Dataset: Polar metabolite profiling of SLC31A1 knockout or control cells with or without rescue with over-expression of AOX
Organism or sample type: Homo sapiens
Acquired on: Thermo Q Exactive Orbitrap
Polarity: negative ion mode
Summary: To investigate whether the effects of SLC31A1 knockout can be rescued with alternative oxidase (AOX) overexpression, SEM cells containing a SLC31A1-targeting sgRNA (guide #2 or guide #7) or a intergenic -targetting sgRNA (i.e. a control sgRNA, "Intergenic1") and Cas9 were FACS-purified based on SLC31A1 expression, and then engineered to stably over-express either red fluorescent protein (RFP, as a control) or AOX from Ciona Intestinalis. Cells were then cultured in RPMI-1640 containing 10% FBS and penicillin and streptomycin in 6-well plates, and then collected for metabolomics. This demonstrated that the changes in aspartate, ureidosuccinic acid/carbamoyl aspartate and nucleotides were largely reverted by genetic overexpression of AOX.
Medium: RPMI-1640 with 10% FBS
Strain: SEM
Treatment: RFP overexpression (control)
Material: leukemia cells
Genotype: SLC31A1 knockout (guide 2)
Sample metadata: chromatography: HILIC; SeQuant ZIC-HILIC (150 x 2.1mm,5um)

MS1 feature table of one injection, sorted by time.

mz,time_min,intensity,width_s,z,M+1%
125.995,9.72,9.5e4,12,-,-
382.966,9.72,8.7e4,3,-,-
172.958,9.72,8.1e4,9,-,-
319.068,9.72,7.9e4,6,-,-
143.072,9.72,7.5e4,13,-,-
191.090,9.72,7.5e4,15,-,-
71.014,9.75,7.1e5,22,-,-
219.051,9.75,6.6e5,13,-,-
217.036,9.75,3.7e5,21,-,-
136.040,9.75,2.5e5,319,-,-
337.078,9.75,2.0e5,14,-,-
197.997,9.75,1.9e5,9,-,-
429.090,9.75,1.1e5,6,-,-
150.002,9.75,8.7e4,7,-,-
268.076,9.75,8.1e4,7,-,-
391.033,9.77,1.6e6,19,1,16
275.041,9.77,1.4e6,25,-,-
381.046,9.77,1.0e6,13,1,14
359.063,9.77,3.8e5,15,-,-
411.049,9.77,1.5e5,15,-,-
377.017,9.77,1.1e5,25,-,-
427.110,9.77,8.1e4,21,-,-
390.037,9.77,4.3e5,18,-,-
193.024,9.77,3.9e5,28,-,-
130.999,9.77,3.0e5,22,-,-
147.024,9.77,2.7e5,7,-,-
340.061,9.77,2.4e5,10,-,-
336.105,9.77,1.6e5,30,-,-
207.051,9.77,1.6e5,40,-,-
248.078,9.77,1.6e5,12,-,-
511.075,9.77,1.4e5,15,-,-
382.081,9.77,1.4e5,15,-,-
446.075,9.77,1.1e5,12,-,-
102.028,9.77,1.1e5,18,-,-
411.079,9.77,9.8e4,13,-,-
94.030,9.77,9.5e4,19,-,-
142.015,9.77,9.3e4,15,-,-
433.062,9.77,8.3e4,15,-,-
317.051,9.77,8.2e4,9,-,-
190.951,9.77,7.8e4,10,-,-
294.994,9.77,7.7e4,6,-,-
447.060,9.77,7.5e4,10,-,-
210.034,9.80,6.5e5,21,-,-
78.959,9.80,5.9e5,15,-,-
112.988,9.80,5.5e5,7,-,-
228.052,9.80,5.3e5,15,-,-
112.012,9.80,2.6e5,33,-,-
229.012,9.80,2.1e5,13,-,-
191.011,9.80,1.9e5,6,-,-
197.977,9.80,1.9e5,6,-,-
598.038,9.80,1.5e5,10,-,-
347.061,9.80,1.5e5,12,-,-
115.076,9.80,1.2e5,71,-,-
423.040,9.80,1.2e5,13,-,-
116.983,9.80,1.1e5,21,-,-
441.050,9.80,1.1e5,16,-,-
114.056,9.80,9.2e4,12,-,-
112.999,9.80,7.8e4,12,-,-
130.023,9.82,1.3e6,19,-,-
83.014,9.82,1.1e6,28,-,-
346.057,9.82,1.1e6,12,-,-
175.034,9.82,1.7e5,24,-,-
930.089,9.82,1.3e5,12,-,-
271.105,9.82,1.0e5,9,-,-
143.035,9.82,9.6e4,6,-,-
609.089,9.82,8.6e4,12,-,-
164.028,9.82,7.9e4,12,-,-
227.961,9.82,7.5e4,4,-,-
408.048,9.85,1.1e6,15,-,-
365.054,9.85,8.0e5,7,1,13
347.043,9.85,6.4e5,6,-,-
134.047,9.85,6.0e5,19,-,-
853.059,9.85,4.3e5,10,-,-
73.029,9.85,4.0e5,21,-,-
425.004,9.85,3.1e5,12,-,-
290.968,9.85,2.8e5,10,-,-
443.014,9.85,2.8e5,12,1,19
481.039,9.85,2.4e5,5,-,-
353.054,9.85,2.3e5,6,-,-
403.063,9.85,2.0e5,12,-,-
364.057,9.85,2.0e5,8,-,-
100.012,9.85,1.9e5,16,-,-
211.035,9.85,1.7e5,18,-,-
303.054,9.85,1.5e5,5,-,-
380.052,9.85,1.4e5,11,-,-
96.009,9.85,1.3e5,62,-,-
103.040,9.85,1.2e5,18,-,-
423.115,9.85,1.1e5,25,-,-
120.999,9.85,1.1e5,33,-,-
448.005,9.85,1.1e5,15,-,-
158.925,9.85,1.1e5,15,-,-
115.040,9.85,1.0e5,30,-,-
439.054,9.85,9.4e4,13,-,-
350.037,9.85,8.3e4,12,-,-
231.015,9.85,8.0e4,15,-,-
323.029,9.87,1.1e6,12,1,11
245.972,9.87,8.6e5,13,-,-
410.047,9.87,6.6e5,16,-,-
428.027,9.87,5.3e5,13,1,10
447.991,9.87,4.6e5,13,1,23
